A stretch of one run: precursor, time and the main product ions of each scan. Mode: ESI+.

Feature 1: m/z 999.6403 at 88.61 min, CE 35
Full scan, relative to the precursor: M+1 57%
[[287.358,999]]

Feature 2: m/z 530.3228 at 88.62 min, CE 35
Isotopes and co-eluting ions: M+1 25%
[[373.433,19]; [382.972,14]; [389.316,75]; [391.336,499]; [434.394,21]; [470.277,52]; [471.360,183]; [489.343,46]; [512.127,43]; [514.215,999]]

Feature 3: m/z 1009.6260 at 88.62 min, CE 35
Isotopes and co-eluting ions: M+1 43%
[[512.302,118]; [530.507,189]; [754.434,999]; [955.847,143]]

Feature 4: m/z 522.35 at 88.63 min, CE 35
[[184.003,177]; [185.047,64]; [186.066,27]; [503.406,992]; [504.415,999]]

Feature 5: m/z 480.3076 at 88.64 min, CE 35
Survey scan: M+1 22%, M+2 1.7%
[[319.195,11]; [339.342,158]; [340.293,434]; [419.193,23]; [420.122,77]; [462.451,365]; [463.288,999]]

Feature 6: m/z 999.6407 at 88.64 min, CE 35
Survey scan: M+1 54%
[[496.511,493]; [517.346,184]; [647.618,999]; [660.662,308]; [662.592,250]]

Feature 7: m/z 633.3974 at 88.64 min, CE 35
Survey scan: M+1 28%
[[214.044,95]; [304.303,68]; [399.232,119]; [436.020,63]; [448.090,123]; [493.243,138]; [494.465,71]; [521.470,999]; [535.462,255]; [536.735,131]]

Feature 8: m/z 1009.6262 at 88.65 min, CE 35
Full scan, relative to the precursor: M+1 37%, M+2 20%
[[274.234,457]; [480.213,319]; [530.246,98]; [732.954,283]; [775.072,999]]

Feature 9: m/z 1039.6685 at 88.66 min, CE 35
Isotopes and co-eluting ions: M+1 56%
[[443.335,11]; [502.470,324]; [520.368,999]; [534.459,49]; [623.329,94]; [980.633,10]]

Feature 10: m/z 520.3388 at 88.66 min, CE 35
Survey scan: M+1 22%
[[184.035,175]; [185.050,32]; [186.007,14]; [503.425,999]; [504.459,625]]

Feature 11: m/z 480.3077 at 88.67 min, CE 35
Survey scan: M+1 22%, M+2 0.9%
[[322.339,13]; [339.335,70]; [419.008,23]; [420.149,42]; [434.963,14]; [462.313,133]; [463.309,999]]

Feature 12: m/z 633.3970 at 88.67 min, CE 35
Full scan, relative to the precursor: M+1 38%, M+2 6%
[[261.327,477]; [318.244,494]; [503.457,321]; [520.297,422]; [521.540,999]; [523.633,588]; [585.158,260]]

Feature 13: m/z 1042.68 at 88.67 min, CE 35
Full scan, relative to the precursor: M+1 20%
[[502.507,110]; [503.509,376]; [504.372,296]; [520.409,463]; [521.357,999]; [522.387,983]; [523.555,272]; [535.702,95]; [624.732,134]; [982.718,75]]

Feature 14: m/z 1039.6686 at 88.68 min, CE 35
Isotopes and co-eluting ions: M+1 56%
[[502.535,330]; [520.348,999]; [534.516,81]; [623.429,134]; [980.500,35]]

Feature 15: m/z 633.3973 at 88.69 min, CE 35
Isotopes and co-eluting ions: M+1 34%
[[355.392,274]; [460.390,389]; [467.538,571]; [542.246,420]; [549.565,546]; [614.652,610]; [615.545,999]]

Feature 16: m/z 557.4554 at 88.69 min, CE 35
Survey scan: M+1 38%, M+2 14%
[[331.345,56]; [373.383,84]; [401.448,114]; [473.443,122]; [486.386,75]; [487.474,107]; [503.569,113]; [521.461,775]; [529.905,61]; [539.653,999]]

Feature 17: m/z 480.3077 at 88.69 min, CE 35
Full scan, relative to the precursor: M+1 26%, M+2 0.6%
[[339.386,137]; [340.402,406]; [419.289,21]; [420.239,54]; [462.415,290]; [463.306,999]]

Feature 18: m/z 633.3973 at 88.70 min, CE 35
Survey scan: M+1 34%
[[298.005,158]; [406.417,338]; [456.396,161]; [503.203,153]; [520.080,247]; [521.447,999]; [598.269,141]; [615.545,173]; [616.515,664]; [617.249,127]]

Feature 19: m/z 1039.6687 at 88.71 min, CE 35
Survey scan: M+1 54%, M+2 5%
[[502.359,380]; [520.431,999]; [534.564,108]; [623.368,120]]

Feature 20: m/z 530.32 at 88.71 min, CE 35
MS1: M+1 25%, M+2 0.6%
[[315.345,53]; [358.248,12]; [389.396,620]; [469.222,226]; [487.256,17]; [512.238,999]]

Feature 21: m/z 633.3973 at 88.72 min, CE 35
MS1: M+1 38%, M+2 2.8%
[[196.877,127]; [299.234,114]; [321.292,91]; [386.762,85]; [520.354,484]; [578.688,145]; [587.022,999]; [597.404,441]; [615.706,159]]

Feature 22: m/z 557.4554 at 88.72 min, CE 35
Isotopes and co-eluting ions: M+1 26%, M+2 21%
[[265.195,60]; [415.424,72]; [419.408,64]; [483.796,54]; [493.564,57]; [503.419,48]; [521.094,229]; [521.721,504]; [538.851,55]; [539.464,999]]

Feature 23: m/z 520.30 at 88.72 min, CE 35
[[184.027,170]; [502.420,999]]

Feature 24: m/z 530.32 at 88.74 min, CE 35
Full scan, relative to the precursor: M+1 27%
[[297.349,16]; [315.255,33]; [389.316,622]; [469.426,169]; [487.409,47]; [512.267,999]]

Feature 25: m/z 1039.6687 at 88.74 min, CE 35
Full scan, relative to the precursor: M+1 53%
[[443.197,14]; [502.404,326]; [503.412,72]; [520.373,999]; [521.460,290]; [534.455,82]; [535.493,44]; [623.402,99]; [624.441,33]]

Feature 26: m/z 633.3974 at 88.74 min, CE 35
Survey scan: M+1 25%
[[229.201,999]; [278.048,339]; [335.218,273]; [403.177,208]; [497.497,667]; [520.346,624]; [531.428,289]; [546.981,557]; [564.270,267]; [597.462,425]]

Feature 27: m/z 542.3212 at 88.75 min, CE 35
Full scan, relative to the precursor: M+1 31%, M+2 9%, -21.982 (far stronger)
[[186.781,23]; [255.912,14]; [450.530,28]; [483.419,999]; [493.174,20]; [523.780,60]]

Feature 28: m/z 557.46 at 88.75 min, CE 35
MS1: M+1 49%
[[278.946,109]; [306.306,107]; [350.997,83]; [427.424,222]; [429.281,130]; [443.279,135]; [511.760,96]; [521.417,531]; [522.090,384]; [539.538,999]]

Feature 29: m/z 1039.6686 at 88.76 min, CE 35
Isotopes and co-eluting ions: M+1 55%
[[502.402,327]; [503.464,115]; [520.402,999]; [521.448,351]; [534.390,52]; [535.560,33]; [623.274,60]; [624.427,42]; [980.377,13]; [981.487,10]]

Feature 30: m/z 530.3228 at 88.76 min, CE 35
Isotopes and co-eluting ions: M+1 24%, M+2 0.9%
[[297.362,18]; [315.325,56]; [358.434,13]; [389.423,557]; [469.369,158]; [487.331,34]; [512.243,999]]

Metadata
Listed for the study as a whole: food metagenome, blank sample
MS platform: LTQ-FT (Thermo Fisher Scientific)
Sample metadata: organism: food metagenome; food: Pork hum
Data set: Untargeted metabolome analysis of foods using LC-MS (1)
